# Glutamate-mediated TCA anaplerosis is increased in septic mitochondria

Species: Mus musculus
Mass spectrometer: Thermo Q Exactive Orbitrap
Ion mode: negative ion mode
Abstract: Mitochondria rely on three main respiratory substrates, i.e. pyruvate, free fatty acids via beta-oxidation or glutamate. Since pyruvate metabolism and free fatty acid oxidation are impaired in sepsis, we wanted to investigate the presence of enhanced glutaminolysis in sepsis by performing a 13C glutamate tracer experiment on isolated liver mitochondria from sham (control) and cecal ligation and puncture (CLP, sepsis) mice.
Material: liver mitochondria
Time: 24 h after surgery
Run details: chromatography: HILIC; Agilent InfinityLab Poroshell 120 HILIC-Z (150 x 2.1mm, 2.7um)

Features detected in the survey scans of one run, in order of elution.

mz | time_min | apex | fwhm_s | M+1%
455.015 | 34.41 | 1.1e6 | 34 | -
511.019 | 34.41 | 1.0e6 | 33 | -
444.986 | 34.41 | 2.1e5 | 29 | -
656.997 | 34.45 | 2.3e5 | 25 | -
373.011 | 34.46 | 1.6e6 | 39 | -
127.001 | 34.48 | 1.9e6 | 57 | 4
143.021 | 34.48 | 4.5e5 | 40 | -
291.008 | 34.49 | 9.8e5 | 43 | -
403.001 | 34.66 | 7.3e5 | 14 | -
567.008 | 34.66 | 3.5e5 | 14 | 20
141.014 | 34.68 | 2.7e5 | 9 | -
649.010 | 34.69 | 2.5e5 | 12 | -
485.005 | 34.70 | 6.0e5 | 14 | 16
320.998 | 34.73 | 3.6e5 | 15 | 12
156.991 | 34.75 | 5.1e5 | 30 | -
529.039 | 34.85 | 6.3e5 | 8 | 26
611.042 | 34.85 | 2.8e5 | 6 | 24
433.021 | 34.86 | 5.1e5 | 10 | 18
283.029 | 34.87 | 4.2e6 | 11 | 10
365.033 | 34.87 | 2.5e6 | 9 | 11
447.036 | 34.87 | 1.8e6 | 9 | 19
269.014 | 34.87 | 4.4e5 | 13 | 12
351.017 | 34.87 | 4.2e5 | 11 | 11
589.048 | 34.88 | 3.5e5 | 7 | 39
425.041 | 34.89 | 5.5e5 | 7 | 26
174.002 | 34.89 | 4.3e5 | 11 | 13
173.031 | 34.89 | 3.0e5 | 13 | 14
159.015 | 34.89 | 2.8e5 | 13 | -
157.036 | 34.89 | 2.8e5 | 8 | 15
329.022 | 34.89 | 2.4e5 | 7 | 27
176.981 | 34.89 | 2.4e5 | 13 | 13
343.038 | 34.90 | 1.7e6 | 7 | 21
187.010 | 34.90 | 1.2e6 | 13 | 5
507.045 | 34.90 | 8.2e5 | 7 | 33
301.027 | 34.90 | 4.1e5 | 7 | 26
284.033 | 34.90 | 2.3e5 | 9 | -
359.015 | 34.96 | 6.5e5 | 12 | 10
523.023 | 34.97 | 2.2e5 | 13 | -
441.019 | 34.98 | 3.0e5 | 12 | -
463.014 | 34.99 | 3.0e5 | 18 | -
202.029 | 35.00 | 9.1e5 | 9 | -
189.009 | 35.01 | 4.8e5 | 19 | -
115.921 | 35.02 | 2.1e6 | 27 | -
202.027 | 35.02 | 1.6e6 | 8 | -
100.934 | 35.02 | 4.6e5 | 91 | -
220.997 | 35.02 | 2.9e5 | 19 | 6
299.007 | 35.03 | 1.6e6 | 23 | 9
202.988 | 35.03 | 8.3e5 | 31 | 5
189.980 | 35.03 | 3.7e5 | 23 | -
231.979 | 35.03 | 3.6e5 | 17 | -
374.993 | 35.03 | 2.7e5 | 15 | 13
381.010 | 35.04 | 6.4e5 | 23 | 12
115.921 | 35.17 | 2.2e6 | 10 | -
234.976 | 35.17 | 1.6e6 | 23 | 6
130.944 | 35.17 | 5.6e5 | 88 | -
99.926 | 35.17 | 4.1e5 | 105 | -
116.921 | 35.17 | 2.5e5 | 85 | 9
115.921 | 35.39 | 2.0e6 | 3 | -
115.921 | 35.46 | 1.6e6 | 3 | -
115.921 | 35.49 | 1.9e6 | 5 | -
115.921 | 35.56 | 1.7e6 | 8 | -
115.921 | 35.68 | 1.7e6 | 10 | -
116.929 | 35.68 | 6.5e5 | 61 | -
299.007 | 36.04 | 2.9e5 | 28 | -
141.017 | 36.59 | 5.0e6 | 4 | -
141.017 | 36.84 | 5.1e6 | 6 | -
141.017 | 36.99 | 4.7e6 | 2 | -
